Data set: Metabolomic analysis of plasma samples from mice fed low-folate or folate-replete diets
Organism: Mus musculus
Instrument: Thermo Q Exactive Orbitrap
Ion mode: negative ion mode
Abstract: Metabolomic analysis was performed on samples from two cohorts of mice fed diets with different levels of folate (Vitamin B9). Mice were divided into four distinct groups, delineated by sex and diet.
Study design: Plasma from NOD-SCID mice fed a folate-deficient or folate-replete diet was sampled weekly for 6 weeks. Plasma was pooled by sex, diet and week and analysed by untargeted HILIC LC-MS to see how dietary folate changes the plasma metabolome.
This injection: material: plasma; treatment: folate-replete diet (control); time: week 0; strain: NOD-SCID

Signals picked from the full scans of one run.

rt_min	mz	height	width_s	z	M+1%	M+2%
2.60	277.112	4.6e4	12	-	-	-
2.60	91.066	4.0e4	44	-	-	-
2.60	343.214	3.2e4	7	-	-	-
2.62	116.929	1.6e5	80	-	-	-
2.62	212.003	6.1e4	11	-	-	-
2.62	159.086	4.3e4	26	-	-	-
2.62	402.103	4.3e4	25	-	-	-
2.62	202.019	4.0e4	15	-	-	-
2.62	500.280	3.5e4	6	-	-	-
2.64	74.025	6.5e4	33	-	-	-
2.66	321.045	3.8e5	11	1	18	-
2.66	514.285	1.1e5	8	1	30	-
2.66	314.271	4.6e4	19	-	-	-
2.66	333.008	4.0e4	6	-	-	-
2.66	460.259	3.7e4	8	-	-	-
2.66	862.560	3.6e4	76	-	-	-
2.66	167.072	3.3e4	46	-	-	-
2.66	255.161	3.2e4	15	-	-	-
2.66	518.326	3.2e4	14	-	-	-
2.68	106.041	1.6e5	5	-	-	-
2.68	109.041	1.1e5	76	-	-	-
2.68	92.026	3.4e4	13	-	-	-
2.68	203.093	3.0e4	48	-	-	-
2.70	253.018	7.7e4	12	-	-	-
2.70	148.041	7.0e4	15	-	-	-
2.70	167.837	4.7e4	20	-	-	-
2.70	220.066	4.1e4	21	-	-	-
2.70	153.104	3.9e4	19	-	-	-
2.70	135.971	3.3e4	15	-	-	-
2.70	371.136	3.2e4	26	-	-	-
2.72	366.033	8.7e4	21	-	-	-
2.72	273.066	6.8e4	18	-	-	-
2.72	171.114	6.2e4	18	-	-	-
2.72	181.992	5.1e4	12	-	-	-
2.72	169.835	4.1e4	65	-	-	-
2.72	229.128	3.9e4	40	-	-	-
2.74	194.906	2.9e5	78	-	-	-
2.74	272.884	8.2e4	85	-	-	-
2.74	433.115	5.9e4	38	-	-	-
2.74	248.006	4.7e4	11	-	-	-
2.76	230.104	7.1e4	37	-	-	-
2.76	250.158	4.1e4	21	-	-	-
2.76	219.045	3.4e4	14	-	-	-
2.78	311.170	3.3e4	13	-	-	-
2.80	198.114	2.2e5	39	1	15	-
2.80	247.029	7.9e4	12	-	-	-
2.84	167.054	3.2e4	26	-	-	-
2.84	207.831	3.0e4	9	-	-	-
2.86	98.956	3.2e5	9	-	-	-
2.88	337.040	3.2e5	28	1	18	-
2.88	189.986	8.9e4	11	-	-	-
2.88	213.977	5.8e4	14	-	-	-
2.88	161.083	3.0e4	41	-	-	-
2.90	233.104	4.9e4	39	-	-	-
2.91	159.103	2.1e5	30	-	-	-
2.91	96.009	4.2e4	69	-	-	-
2.91	152.072	3.3e4	177	-	-	-
2.91	415.162	3.0e4	26	-	-	-
2.93	249.089	7.3e4	27	-	-	-
2.93	113.036	5.7e4	62	-	-	-
2.93	231.144	5.3e4	44	-	-	-
2.93	262.672	4.2e4	30	-	-	-
2.93	813.740	3.9e4	27	-	-	-
2.93	153.067	3.9e4	85	-	-	-
2.93	909.972	3.6e4	14	-	-	-
2.93	166.062	3.3e4	58	-	-	-
2.95	325.094	6.5e4	33	-	-	-
2.95	215.998	3.7e4	8	-	-	-
2.95	814.408	3.5e4	27	-	-	-
2.95	295.141	3.1e4	15	-	-	-
2.97	279.996	3.4e5	11	1	10	8
2.97	429.178	2.9e5	15	1	23	-
2.97	156.067	1.3e5	27	-	-	-
2.97	200.093	6.5e4	26	-	-	-
2.97	191.058	6.5e4	20	-	-	-
2.97	241.083	6.4e4	13	-	-	-
2.97	227.104	5.8e4	43	-	-	-
2.97	98.949	3.5e4	6	-	-	-
2.99	134.061	5.3e4	21	-	-	-
2.99	154.051	3.5e4	24	-	-	-
3.01	121.041	9.4e4	15	-	-	-
3.01	208.057	8.6e4	15	-	-	-
3.01	125.900	7.8e4	9	-	-	-
3.01	186.104	7.7e4	18	-	-	-
3.01	142.051	6.5e4	24	-	-	-
3.01	195.906	5.0e4	64	-	-	-
3.01	274.130	4.3e4	27	-	-	-
3.01	328.123	4.1e4	18	-	-	-
3.01	212.094	3.7e4	38	-	-	-
3.01	472.196	3.6e4	35	-	-	-
3.01	192.051	3.6e4	20	-	-	-
3.01	310.131	3.4e4	74	-	-	-
3.01	400.199	3.3e4	18	-	-	-
3.01	325.142	3.3e4	15	-	-	-
3.01	218.014	3.2e4	17	-	-	-
3.03	214.109	2.9e5	26	1	14	-
3.03	201.114	2.0e5	26	1	12	-
3.03	249.008	1.4e5	13	-	-	-
3.03	159.013	4.0e4	9	-	-	-
3.03	470.010	3.2e4	11	-	-	-
3.03	137.061	3.1e4	11	-	-	-
3.05	276.146	1.1e5	22	-	-	-
3.05	591.086	6.2e4	20	-	-	-
3.05	127.040	4.6e4	78	-	-	-
3.05	373.188	4.3e4	39	-	-	-
3.05	219.172	4.3e4	57	-	-	-
3.07	188.036	2.4e5	15	1	13	-
3.07	144.046	2.0e5	20	-	-	-
3.07	192.982	1.8e5	11	-	-	-
3.07	149.028	4.9e4	18	-	-	-
3.07	198.069	4.4e4	18	-	-	-
3.07	250.086	3.5e4	18	-	-	-
3.07	286.040	3.4e4	9	-	-	-
3.07	273.092	3.4e4	27	-	-	-
3.07	281.151	3.3e4	40	-	-	-
3.09	319.141	7.0e4	27	-	-	-
3.09	246.097	6.5e4	20	-	-	-
3.09	439.102	4.1e4	28	-	-	-
3.09	294.112	3.6e4	13	-	-	-
3.09	419.060	3.3e4	24	-	-	-
3.09	221.119	3.1e4	19	-	-	-
3.11	512.335	9.4e4	20	1	35	-
3.11	255.664	6.8e4	14	-	-	-
3.11	142.124	5.0e4	28	-	-	-
3.11	248.656	4.0e4	69	-	-	-
3.13	397.202	7.2e4	25	-	-	-
3.13	259.119	7.1e4	22	-	-	-
3.13	124.052	3.5e4	147	-	-	-
3.13	633.333	3.5e4	13	-	-	-
3.13	834.527	3.2e4	12	-	-	-
3.15	285.171	4.5e4	33	-	-	-
3.15	156.046	3.9e4	15	-	-	-
3.15	146.062	3.8e4	15	-	-	-
3.15	232.029	3.6e4	11	-	-	-
3.15	242.104	3.1e4	68	-	-	-
3.17	226.109	1.3e5	27	-	-	-
3.17	186.123	1.0e5	27	-	-	-
3.17	263.060	8.8e4	20	1	25	-
3.17	118.059	7.0e4	17	-	-	-
3.19	151.052	1.5e5	14	-	-	-
3.19	203.998	8.8e4	15	-	-	-
3.19	218.046	8.1e4	15	-	-	-
3.19	386.220	5.6e4	21	-	-	-
3.19	194.083	3.1e4	39	-	-	-
3.19	359.100	3.0e4	8	-	-	-
3.21	125.097	3.4e5	27	-	-	-
3.21	132.057	1.1e5	5	-	-	-
3.21	148.052	6.9e4	9	-	-	-
3.21	118.041	5.1e4	62	-	-	-
3.21	224.070	4.7e4	27	-	-	-
3.21	189.078	4.2e4	52	-	-	-
3.21	136.052	3.6e4	8	-	-	-
3.21	92.026	3.5e4	164	-	-	-
3.21	375.158	3.5e4	19	-	-	-
3.21	198.866	3.4e4	44	-	-	-
3.21	290.162	3.4e4	31	-	-	-
3.21	141.067	3.2e4	57	-	-	-
3.23	208.096	3.7e5	26	1	11	-
3.23	632.330	8.5e4	38	-	-	-
3.23	248.088	6.5e4	24	-	-	-
3.23	187.111	6.4e4	25	-	-	-
3.23	395.218	6.0e4	19	-	-	-
3.23	114.020	4.2e4	117	-	-	-
3.23	124.041	3.8e4	171	-	-	-
3.25	360.080	2.2e5	27	1	16	-
3.25	252.088	1.3e5	20	-	-	-
3.25	99.009	9.6e4	20	-	-	-
3.25	251.114	8.3e4	28	-	-	-
3.25	259.046	6.2e4	15	-	-	-
3.25	164.036	4.1e4	22	-	-	-
3.25	168.103	4.1e4	34	-	-	-
3.25	167.837	3.0e4	57	-	-	-
3.27	447.095	3.3e5	26	-	-	-
3.27	125.900	1.1e5	34	-	-	-
3.27	186.078	5.9e4	38	-	-	-
3.27	131.035	5.4e4	34	-	-	-
3.27	186.181	4.2e4	24	-	-	-
3.27	253.145	3.5e4	59	-	-	-
3.27	114.056	3.5e4	25	-	-	-
3.29	176.039	3.5e5	21	-	-	-
3.29	260.151	3.1e5	33	-	-	-
3.29	229.039	1.2e5	17	-	-	-
3.29	459.094	8.8e4	32	-	-	-
3.29	295.083	5.1e4	24	-	-	-
3.31	201.078	7.5e4	63	-	-	-
3.31	813.740	4.6e4	12	-	-	-
3.31	245.013	4.5e4	14	-	-	-
3.31	367.162	4.2e4	32	-	-	-
3.35	144.067	2.2e5	24	-	-	-
3.35	619.049	4.3e4	27	-	-	-
3.35	261.155	3.3e4	27	-	-	-
3.35	108.046	3.3e4	13	-	-	-
3.37	448.098	8.0e4	24	-	-	-
3.37	274.167	3.7e4	37	-	-	-
3.39	184.098	6.6e4	45	-	-	-
3.39	277.120	5.3e4	31	-	-	-
3.41	222.992	5.5e4	12	-	-	-
3.41	125.025	5.0e4	24	-	-	-
3.43	227.998	6.1e4	12	-	-	-
3.43	250.073	5.8e4	25	-	-	-
3.43	239.998	3.4e4	14	-	-	-
3.45	376.017	1.6e5	14	-	-	-
3.45	195.067	1.1e5	21	-	-	-
3.45	174.056	5.8e4	18	-	-	-
3.45	126.988	4.5e4	12	-	-	-
3.45	96.960	3.2e4	11	-	-	-
3.47	445.079	2.2e5	29	1	30	-
3.47	411.091	4.1e4	71	-	-	-
3.47	224.034	3.6e4	11	-	-	-
3.49	261.089	7.6e4	27	-	-	-
3.51	104.072	3.6e4	12	-	-	-
3.53	129.031	1.4e5	12	-	-	-
3.55	183.067	3.8e5	14	1	10	-
3.55	231.078	2.0e5	20	1	13	-
3.55	341.065	9.6e4	31	-	-	-
3.55	139.077	7.4e4	16	-	-	-
3.55	484.304	3.9e4	64	-	-	-
3.55	285.146	3.8e4	38	-	-	-
3.57	282.984	4.7e4	14	-	-	-
3.57	138.056	4.7e4	36	-	-	-
3.57	284.090	4.4e4	18	-	-	-
3.57	356.100	4.1e4	26	-	-	-
3.57	353.035	3.3e4	20	-	-	-
3.59	132.057	1.4e5	5	-	-	-
3.59	193.051	1.3e5	19	-	-	-
3.59	255.089	9.9e4	26	-	-	-
3.59	121.052	8.1e4	11	-	-	-
3.59	148.052	6.2e4	18	-	-	-
3.59	216.088	4.1e4	33	-	-	-
3.59	292.892	3.6e4	49	-	-	-
3.59	198.078	3.6e4	76	-	-	-
3.61	220.977	1.5e5	12	-	-	-
3.61	203.112	1.0e5	25	-	-	-
3.61	199.997	8.8e4	17	-	-	-
3.61	251.104	4.4e4	45	-	-	-
3.61	331.105	3.4e4	19	-	-	-
3.63	233.013	3.0e5	17	1	9	-
3.63	180.034	2.1e5	19	-	-	-
3.63	386.062	1.0e5	26	-	-	-
3.63	193.062	9.8e4	19	-	-	-
3.63	297.146	6.8e4	27	-	-	-
3.63	168.031	5.7e4	24	-	-	-
3.65	111.020	3.2e5	30	-	-	-
3.65	227.068	4.7e4	18	-	-	-
3.65	384.061	3.5e4	24	-	-	-
3.65	140.979	3.0e4	56	-	-	-
3.67	455.070	7.7e4	22	1	20	-
3.67	264.001	5.7e4	12	-	-	-
3.69	137.036	1.7e5	19	-	-	-
3.69	121.066	8.4e4	20	-	-	-
3.69	477.178	7.5e4	29	-	-	-
3.69	400.210	5.7e4	36	-	-	-
3.69	415.199	4.1e4	57	-	-	-
3.69	73.041	3.9e4	16	-	-	-
3.71	147.067	2.3e5	23	-	-	-
3.71	218.997	1.6e5	24	-	-	-
3.71	145.026	1.5e5	17	-	-	-
3.71	243.135	6.3e4	54	-	-	-
3.71	161.082	3.0e4	27	-	-	-
3.73	203.998	3.1e5	13	-	-	-
3.73	203.003	1.2e5	13	-	-	-
3.73	125.900	1.1e5	27	-	-	-
3.73	431.099	4.5e4	30	-	-	-
3.73	284.126	3.9e4	50	-	-	-
3.75	335.136	7.0e4	32	-	-	-
3.75	119.050	5.7e4	20	-	-	-
3.75	283.083	5.0e4	24	-	-	-
3.77	298.914	1.3e5	166	-	-	-
3.79	229.120	1.6e5	27	-	-	-
3.79	227.998	6.7e4	13	-	-	-
3.79	372.204	5.9e4	63	-	-	-
3.79	233.123	4.1e4	30	-	-	-
3.79	137.061	3.7e4	27	-	-	-
3.79	212.094	3.3e4	49	-	-	-
3.79	204.914	3.0e4	58	-	-	-
3.81	177.023	7.1e4	17	-	-	-
3.81	403.199	6.7e4	36	-	-	-
3.81	243.124	3.4e4	48	-	-	-
3.83	200.093	8.5e4	31	-	-	-
3.83	172.062	4.6e4	95	-	-	-
3.83	302.929	3.3e4	143	-	-	-
3.85	232.120	3.6e5	26	-	-	-
3.85	191.083	1.4e5	20	-	-	-
3.85	309.146	4.2e4	42	-	-	-
3.85	188.940	3.1e4	44	-	-	-
3.89	207.088	2.1e5	31	1	10	-
3.89	443.168	8.5e4	46	-	-	-
3.89	200.003	5.9e4	15	-	-	-
3.89	327.073	4.2e4	26	-	-	-
3.89	172.106	4.2e4	18	-	-	-
3.89	108.046	3.3e4	13	-	-	-
3.91	79.957	1.7e5	6	-	-	-
3.91	190.052	5.3e4	23	-	-	-
3.92	100.041	3.7e4	190	-	-	-
3.94	221.083	3.8e4	182	-	-	-
3.94	136.041	3.7e4	39	-	-	-
3.94	226.049	3.5e4	18	-	-	-
3.96	200.174	4.3e4	22	-	-	-
3.98	172.091	4.7e4	32	-	-	-
3.98	174.102	4.1e4	27	-	-	-
3.98	249.959	3.9e4	14	-	-	-
3.98	442.130	3.4e4	9	-	-	-
4.00	385.969	8.2e4	15	-	-	-
4.00	251.079	6.8e4	15	-	-	-
4.00	158.062	6.0e4	16	-	-	-
4.00	195.114	5.9e4	32	-	-	-
4.00	135.945	5.5e4	199	-	-	-
4.00	173.998	4.7e4	14	-	-	-
4.00	407.091	4.4e4	12	-	-	-
4.00	128.108	4.2e4	27	-	-	-
4.00	211.982	4.1e4	13	-	-	-
4.00	90.954	3.6e4	8	-	-	-
4.00	211.968	3.4e4	14	-	-	-
4.02	446.995	2.3e5	11	1	25	-
4.02	423.091	1.4e5	18	1	31	-
4.02	211.989	1.1e5	14	-	-	-
4.02	212.085	8.3e4	15	-	-	-
4.02	136.992	7.6e4	102	-	-	-
4.02	229.145	7.6e4	46	-	-	-
4.04	507.953	6.1e4	11	-	-	-
4.04	172.106	6.1e4	14	-	-	-
4.04	139.040	4.0e4	32	-	-	-
4.04	120.057	3.7e4	36	-	-	-
4.04	136.052	3.3e4	24	-	-	-
4.04	217.109	3.1e4	131	-	-	-
4.04	97.030	3.1e4	69	-	-	-
4.06	233.985	2.2e5	13	-	-	-
4.06	213.002	1.7e5	16	-	-	-
4.06	132.046	1.5e5	15	-	-	-
4.06	220.062	1.1e5	19	-	-	-
4.06	273.977	5.6e4	15	-	-	-
4.06	462.969	5.2e4	13	-	-	-
4.06	252.088	5.0e4	22	-	-	-
4.06	642.096	4.4e4	15	-	-	-
4.06	559.120	3.8e4	18	-	-	-
4.06	131.038	3.8e4	14	-	-	-
4.06	120.997	3.7e4	138	-	-	-
4.06	201.018	3.1e4	15	-	-	-
4.08	194.080	2.2e5	28	1	11	-
4.08	463.946	1.5e5	18	1	22	18
4.08	94.982	7.8e4	13	-	-	-
4.08	401.047	4.3e4	11	-	-	-
4.08	489.942	4.2e4	15	-	-	-
4.08	472.141	3.1e4	15	-	-	-
4.10	115.040	3.2e5	30	1	9	-
4.10	350.007	7.9e4	19	-	-	-
4.10	197.046	7.1e4	19	-	-	-
4.10	301.094	6.9e4	24	-	-	-
4.10	223.081	4.6e4	22	-	-	-
4.10	116.051	4.4e4	21	-	-	-
4.10	234.073	3.8e4	26	-	-	-
4.10	631.178	3.5e4	7	-	-	-
4.10	106.043	3.3e4	14	-	-	-
4.10	242.962	3.2e4	131	-	-	-
4.12	211.995	2.8e5	14	-	-	-
4.12	111.082	8.5e4	22	-	-	-
4.12	613.222	6.0e4	15	-	-	-
4.12	114.056	3.1e4	28	-	-	-
4.12	240.144	3.1e4	43	-	-	-
4.14	107.050	1.6e5	21	-	-	-
4.14	433.115	7.5e4	25	-	-	-
4.14	158.046	4.4e4	24	-	-	-
4.14	126.056	3.7e4	184	-	-	-
4.16	125.900	9.2e4	8	-	-	-
4.16	295.131	5.3e4	62	-	-	-
4.16	300.100	3.9e4	40	-	-	-
4.16	173.096	3.1e4	25	-	-	-
4.18	159.030	5.2e4	23	-	-	-
4.18	172.106	4.5e4	12	-	-	-
4.18	383.187	3.6e4	26	-	-	-
4.20	222.078	3.9e5	25	-	-	-
4.20	390.124	3.1e4	15	-	-	-
4.22	148.907	1.8e5	6	-	-	-
4.22	131.072	1.7e5	25	-	-	-
4.22	380.907	4.4e4	159	-	-	-
4.22	217.099	4.1e4	20	-	-	-
4.22	208.029	4.0e4	14	-	-	-
4.24	353.001	9.2e4	18	-	-	-
4.24	396.044	3.5e4	14	-	-	-
4.24	271.131	3.5e4	52	-	-	-
4.26	333.008	2.7e5	13	1	15	-
4.26	346.064	9.9e4	17	-	-	-
4.26	178.881	4.9e4	8	-	-	-
4.26	111.009	4.5e4	21	-	-	-
4.26	225.089	4.0e4	34	-	-	-
4.26	371.067	3.2e4	76	-	-	-
4.28	148.907	1.8e5	7	-	-	-
4.28	259.130	5.2e4	36	-	-	-
4.28	246.135	5.0e4	21	-	-	-
4.28	253.051	3.3e4	20	-	-	-
4.30	153.020	1.3e5	14	-	-	-
4.32	230.997	7.9e4	8	-	-	-
4.32	335.024	4.2e4	12	-	-	-
4.34	429.084	3.3e5	24	1	26	-
4.34	112.041	1.8e5	24	-	-	-
4.34	440.874	4.3e4	165	-	-	-
4.34	134.048	4.0e4	203	-	-	-
4.36	163.041	2.4e5	14	1	10	-
4.36	144.046	8.3e4	24	-	-	-
4.36	280.904	8.0e4	158	-	-	-
